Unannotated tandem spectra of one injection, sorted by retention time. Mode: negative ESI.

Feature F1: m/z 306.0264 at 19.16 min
59.013:100 60.017:33 141.017:38 142.020:36 143.046:4

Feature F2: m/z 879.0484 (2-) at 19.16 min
141.017:100 223.020:12 305.023:3 386.943:6

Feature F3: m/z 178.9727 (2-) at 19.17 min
78.959:21 96.970:100

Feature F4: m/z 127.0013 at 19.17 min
59.013:100 83.050:2

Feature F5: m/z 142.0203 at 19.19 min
59.013:100 60.017:97

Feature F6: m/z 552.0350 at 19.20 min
59.013:29 60.017:5 141.017:100 142.020:40

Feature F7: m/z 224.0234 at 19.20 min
59.013:100 60.017:49 141.017:14 142.020:24

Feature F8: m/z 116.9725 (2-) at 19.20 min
59.013:100 73.029:50 91.633:10 99.009:2 116.973:14

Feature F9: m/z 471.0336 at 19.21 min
59.013:55 60.017:5 61.018:10 100.040:4 101.024:4 141.017:100 142.020:19 143.021:43 307.116:2 329.097:8

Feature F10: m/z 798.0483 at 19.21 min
59.013:13 141.017:100 142.020:25 223.020:8 224.024:4 386.943:2

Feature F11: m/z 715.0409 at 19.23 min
59.013:14 141.017:100 223.020:6 386.943:2

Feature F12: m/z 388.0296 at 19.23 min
59.013:78 60.017:19 141.017:100 142.020:64

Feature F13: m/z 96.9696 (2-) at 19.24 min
78.959:100 96.970:22

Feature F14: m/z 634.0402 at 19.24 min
59.013:23 60.017:3 141.017:100 142.020:33 223.020:4

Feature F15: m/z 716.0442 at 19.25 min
59.013:16 141.017:100 142.020:27 223.020:5 224.024:3

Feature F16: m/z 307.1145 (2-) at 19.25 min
59.013:100 60.017:6 61.018:19 71.013:6 83.014:2 86.025:12 89.024:10 100.040:34 101.024:19 110.072:6 119.035:8 141.017:22 142.020:6 143.021:21 154.062:9 202.950:3 225.100:14

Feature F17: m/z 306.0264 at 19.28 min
59.013:100 60.017:32 128.035:3 141.017:39 142.020:39 143.046:4

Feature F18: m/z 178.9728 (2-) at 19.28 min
78.959:21 96.970:100

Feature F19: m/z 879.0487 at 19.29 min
141.017:100 223.020:11 305.023:3 386.943:7

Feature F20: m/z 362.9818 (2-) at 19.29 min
59.013:7 78.959:5 116.973:100 141.017:8

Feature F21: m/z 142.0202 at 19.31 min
59.013:100 60.017:97

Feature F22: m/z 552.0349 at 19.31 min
59.013:28 60.017:4 141.017:100 142.020:40

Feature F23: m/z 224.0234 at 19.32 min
59.013:100 60.017:50 141.017:12 142.020:25

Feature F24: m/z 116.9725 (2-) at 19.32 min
59.013:100 73.029:53 74.962:2 116.973:11

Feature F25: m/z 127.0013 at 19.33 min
59.013:100 83.050:3

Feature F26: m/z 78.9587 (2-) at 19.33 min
78.959:100

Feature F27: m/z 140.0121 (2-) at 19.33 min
59.013:70 78.959:100 140.012:8

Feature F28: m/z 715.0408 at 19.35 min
59.013:15 141.017:100 223.020:7 386.943:2

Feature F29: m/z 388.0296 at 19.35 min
59.013:82 60.017:19 141.017:100 142.020:66

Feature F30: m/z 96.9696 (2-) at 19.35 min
78.959:100 96.970:23

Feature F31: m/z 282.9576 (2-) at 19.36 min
59.013:39 78.959:100 118.970:4 141.017:3 200.955:75

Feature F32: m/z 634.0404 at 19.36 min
59.013:23 60.017:3 141.017:100 142.020:32 223.020:3

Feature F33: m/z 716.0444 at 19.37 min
59.013:16 141.017:100 142.020:28 223.020:5 224.023:2

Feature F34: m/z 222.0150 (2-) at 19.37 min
59.013:11 78.959:100 140.012:82 141.017:2

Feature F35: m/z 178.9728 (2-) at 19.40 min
78.959:22 96.970:100

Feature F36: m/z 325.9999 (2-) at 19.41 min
59.013:26 78.959:100 141.017:3 160.962:6 161.994:6 180.004:3 184.960:65 243.997:36

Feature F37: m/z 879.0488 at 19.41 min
141.017:100 223.020:11 305.023:3 386.943:8

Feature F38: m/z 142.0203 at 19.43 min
59.013:100 60.017:98

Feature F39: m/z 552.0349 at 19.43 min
59.013:27 60.017:4 141.017:100 142.020:38

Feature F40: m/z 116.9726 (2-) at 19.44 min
59.013:100 71.050:3 73.029:59 99.009:3 116.973:9

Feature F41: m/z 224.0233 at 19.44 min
59.013:100 60.017:48 141.017:12 142.020:23

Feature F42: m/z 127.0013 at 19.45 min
59.013:100 83.050:3

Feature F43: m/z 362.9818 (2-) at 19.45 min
59.013:5 78.959:6 116.973:100 141.017:8 281.004:3

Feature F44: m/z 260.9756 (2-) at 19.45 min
59.013:3 78.959:20 96.970:100 178.973:9 200.955:2

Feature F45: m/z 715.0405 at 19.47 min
59.013:15 141.017:100 223.020:6 386.943:2

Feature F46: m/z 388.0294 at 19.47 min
59.013:76 60.017:19 141.017:100 142.020:63

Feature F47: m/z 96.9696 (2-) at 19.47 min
78.959:100 96.970:23

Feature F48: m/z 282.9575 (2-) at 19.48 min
59.013:40 78.959:100 118.970:3 141.017:3 200.955:76

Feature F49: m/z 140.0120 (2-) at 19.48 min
59.013:45 78.959:100 140.012:9

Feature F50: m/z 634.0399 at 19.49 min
59.013:23 60.017:3 141.017:100 142.020:31 223.020:3 224.023:2

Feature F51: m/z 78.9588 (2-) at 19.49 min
78.959:100

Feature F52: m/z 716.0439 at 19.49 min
59.013:16 141.017:100 142.020:27 223.020:5

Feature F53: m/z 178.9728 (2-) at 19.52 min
78.959:22 96.970:100

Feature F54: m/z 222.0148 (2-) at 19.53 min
59.013:7 78.959:100 140.012:77

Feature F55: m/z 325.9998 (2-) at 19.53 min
59.013:26 78.959:100 141.017:3 160.962:5 161.994:9 167.044:9 184.960:65 193.060:6 236.065:10 243.997:30

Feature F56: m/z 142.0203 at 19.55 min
59.013:100 60.017:98

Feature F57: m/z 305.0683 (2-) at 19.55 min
59.013:100 99.056:2 128.035:7 141.017:61 143.046:8

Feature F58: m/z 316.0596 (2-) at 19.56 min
74.024:24 99.056:19 128.035:77 143.046:83 160.008:13 167.044:45 179.046:20 181.060:12 193.060:30 210.089:15 219.039:15 221.055:16 236.065:100 248.065:11 250.081:14 294.071:35 326.043:61 328.059:21

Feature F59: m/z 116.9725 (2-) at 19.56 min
59.013:100 71.050:3 73.029:71 74.962:4 87.045:3 91.632:15 99.009:9 116.973:10 128.862:2

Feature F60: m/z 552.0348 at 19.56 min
59.013:27 60.017:4 141.017:100 142.020:38

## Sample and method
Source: Mus musculus
MS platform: Thermo Exactive Plus Orbitrap
Preparation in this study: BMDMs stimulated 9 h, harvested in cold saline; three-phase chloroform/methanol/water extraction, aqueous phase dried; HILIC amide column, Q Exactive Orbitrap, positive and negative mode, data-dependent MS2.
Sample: genotype: wild type; time: 9 h; method: HILIC, negative mode; material: bone marrow-derived macrophages; treatment: LPS
Study: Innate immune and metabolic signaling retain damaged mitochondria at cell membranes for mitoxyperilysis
